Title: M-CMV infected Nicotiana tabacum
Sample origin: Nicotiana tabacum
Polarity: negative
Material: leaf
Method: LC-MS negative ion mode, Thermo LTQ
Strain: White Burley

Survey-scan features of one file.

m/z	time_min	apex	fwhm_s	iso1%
313.2	4.18	1.1e3	4	-
541.4	4.18	1.0e3	2	-
469.2	4.18	9.9e2	2	-
532.5	4.18	9.7e2	3	-
387.4	4.18	9.6e2	5	-
887.4	4.18	9.1e2	4	-
768.5	4.18	8.9e2	2	-
382.1	4.18	7.5e2	1	-
872.5	4.18	6.2e2	7	-
849.4	4.19	2.6e3	4	49
405.3	4.19	1.7e3	2	27
106.2	4.19	1.6e3	31	-
421.4	4.19	1.5e3	4	-
323.2	4.19	1.3e3	4	-
386.5	4.19	1.0e3	3	-
275.2	4.19	9.6e2	5	-
493.4	4.19	8.1e2	3	-
445.3	4.19	7.4e2	2	-
529.3	4.19	6.6e2	5	-
388.6	4.19	5.9e2	3	-
584.8	4.20	1.0e3	4	-
715.4	4.20	7.0e2	2	-
669.4	4.20	6.4e2	4	-
801.5	4.20	6.0e2	3	-
991.5	4.20	6.0e2	2	-
571.3	4.20	5.7e2	10	-
271.3	4.21	1.2e3	3	-
220.3	4.21	1.1e3	7	-
623.1	4.21	1.0e3	5	-
361.2	4.21	6.5e2	5	-
863.3	4.21	5.7e2	5	-
252.1	4.21	5.7e2	12	-
668.6	4.21	5.7e2	3	-
825.3	4.21	1.7e3	4	68
203.1	4.21	1.6e3	2	-
800.9	4.21	6.5e2	5	-
629.3	4.22	2.6e3	2	34
585.1	4.22	1.0e3	6	-
869.5	4.22	8.9e2	4	45
353.3	4.22	7.4e2	8	-
472.4	4.23	2.4e3	2	-
871.4	4.23	2.0e3	3	-
467.4	4.23	1.6e3	3	-
341.2	4.23	1.2e3	4	36
847.3	4.23	1.1e3	3	-
314.6	4.23	8.0e2	5	-
817.5	4.23	7.5e2	2	-
376.3	4.23	6.6e2	4	-
334.5	4.23	5.8e2	3	-
819.4	4.24	3.5e3	2	60
664.8	4.24	8.6e2	2	-
490.3	4.24	8.0e2	2	-
503.3	4.24	7.5e2	10	-
649.2	4.24	7.3e2	4	-
371.2	4.25	3.1e3	2	-
433.3	4.25	1.6e3	2	26
272.9	4.25	1.2e3	4	-
400.7	4.25	1.1e3	1	-
572.3	4.25	6.7e2	6	-
173.2	4.26	4.5e3	3	-
833.4	4.26	1.5e3	5	-
236.2	4.26	1.1e3	4	-
436.7	4.26	6.9e2	5	-
488.3	4.26	6.2e2	3	-
598.5	4.26	5.7e2	13	-
435.4	4.26	2.1e3	3	-
452.5	4.26	9.3e2	6	-
540.6	4.26	6.1e2	8	-
325.3	4.27	2.3e3	3	35
807.4	4.27	1.8e3	5	-
843.3	4.27	1.7e3	3	66
410.5	4.27	1.5e3	3	-
775.4	4.27	1.1e3	3	-
356.5	4.27	8.9e2	18	-
416.5	4.27	5.8e2	3	-
250.5	4.28	2.4e3	4	-
647.4	4.28	1.9e3	3	28
597.4	4.28	1.3e3	3	-
417.3	4.28	1.2e3	5	-
616.5	4.28	9.9e2	3	-
308.6	4.28	9.3e2	3	-
453.4	4.28	8.3e2	6	-
859.1	4.28	8.2e2	3	-
689.5	4.28	8.0e2	5	-
873.3	4.28	7.7e2	5	-
879.0	4.28	6.4e2	3	-
379.0	4.28	5.9e2	7	-
555.0	4.28	5.9e2	3	-
699.2	4.28	5.7e2	9	-
887.2	4.28	5.6e2	3	-
250.9	4.29	1.9e3	12	-
451.4	4.29	1.5e3	4	-
419.3	4.29	7.5e2	7	-
640.5	4.29	5.8e2	5	-
541.4	4.30	4.0e3	2	-
501.2	4.30	1.5e3	3	-
770.6	4.30	1.4e3	4	45
321.2	4.30	1.1e3	4	-
563.3	4.30	7.9e2	3	-
623.5	4.30	6.4e2	4	-
551.2	4.30	6.4e2	4	-
523.5	4.30	5.9e2	4	-
525.2	4.30	5.9e2	12	-
228.4	4.31	1.9e3	3	-
989.2	4.31	1.6e3	3	53
212.1	4.31	9.8e2	15	-
266.7	4.31	7.9e2	10	-
482.7	4.31	7.5e2	3	-
258.7	4.31	6.7e2	6	-
309.3	4.31	6.3e2	9	-
356.9	4.31	1.2e3	7	-
220.3	4.31	1.2e3	14	-
483.3	4.31	1.1e3	4	43
622.4	4.31	6.6e2	4	-
695.1	4.31	6.1e2	8	56
651.2	4.31	5.7e2	8	-
599.3	4.32	2.4e3	2	37
846.7	4.32	7.1e2	5	-
381.1	4.32	6.2e2	4	-
698.1	4.32	5.6e2	4	-
643.4	4.33	4.4e3	2	43
568.9	4.33	2.6e3	5	33
339.2	4.33	1.4e3	4	30
538.6	4.33	9.1e2	7	-
669.4	4.33	8.2e2	6	-
697.1	4.33	5.6e2	5	-
383.0	4.34	1.9e3	2	-
539.2	4.34	1.2e3	2	-
334.6	4.34	8.6e2	7	-
450.4	4.34	5.8e2	4	-
353.0	4.35	8.0e2	4	-
518.5	4.35	7.8e2	17	-
126.1	4.36	1.1e3	16	-
660.9	4.36	9.3e2	6	57
445.3	4.36	7.9e2	5	-
435.4	4.36	3.3e3	2	37
96.3	4.36	1.9e3	7	-
789.4	4.36	1.9e3	3	37
585.2	4.36	1.1e3	5	47
537.3	4.36	8.3e2	6	-
448.5	4.36	6.4e2	5	-
687.3	4.36	5.6e2	6	-
715.1	4.37	3.5e3	2	36
554.4	4.37	1.6e3	3	42
819.4	4.37	1.5e3	4	51
349.2	4.37	1.3e3	2	-
236.2	4.37	7.9e2	3	-
817.5	4.37	7.8e2	1	57
358.2	4.37	5.6e2	7	-
111.2	4.38	2.1e3	3	-
368.2	4.38	9.2e2	2	-
685.3	4.38	8.2e2	3	-
278.3	4.38	6.4e2	22	-
791.4	4.38	6.2e2	7	-
682.5	4.38	6.2e2	7	-
705.4	4.38	6.1e2	4	-
399.2	4.39	3.2e3	2	-
144.2	4.39	2.7e3	23	-
731.2	4.39	1.4e3	2	-
364.4	4.39	8.8e2	3	-
532.5	4.39	8.4e2	2	-
684.5	4.39	7.9e2	4	-
370.5	4.39	7.6e2	12	-
624.9	4.39	7.0e2	7	-
413.1	4.40	1.4e3	3	-
534.5	4.40	9.8e2	5	-
309.1	4.40	9.2e2	3	-
365.3	4.40	7.2e2	8	-
696.5	4.40	7.2e2	2	-
595.3	4.40	7.1e2	9	-
763.0	4.40	6.3e2	5	-
697.4	4.40	5.9e2	4	-
895.3	4.40	5.8e2	5	-
753.3	4.40	5.7e2	3	-
618.5	4.41	3.9e3	3	-
409.3	4.41	1.8e3	3	25
669.5	4.41	1.5e3	1	-
736.9	4.41	7.9e2	9	-
642.6	4.41	7.8e2	8	-
671.5	4.41	4.8e3	2	32
847.3	4.41	3.3e3	2	44
535.3	4.41	2.7e3	2	-
841.3	4.41	1.6e3	2	67
863.3	4.41	1.4e3	2	62
787.6	4.41	9.7e2	4	-
865.4	4.41	7.8e2	2	-
625.3	4.41	6.9e2	5	-
425.3	4.42	3.2e3	3	23
454.4	4.42	2.6e3	2	37
533.2	4.42	2.1e3	2	-
885.3	4.42	1.6e3	2	51
869.4	4.42	1.3e3	3	44
469.5	4.42	8.1e2	5	-
540.6	4.42	8.0e2	3	-
891.3	4.42	8.0e2	7	52
887.2	4.42	7.8e2	3	-
553.4	4.42	6.3e2	11	-
931.3	4.42	5.7e2	3	-
517.5	4.43	1.9e3	5	-
716.2	4.43	1.4e3	3	-
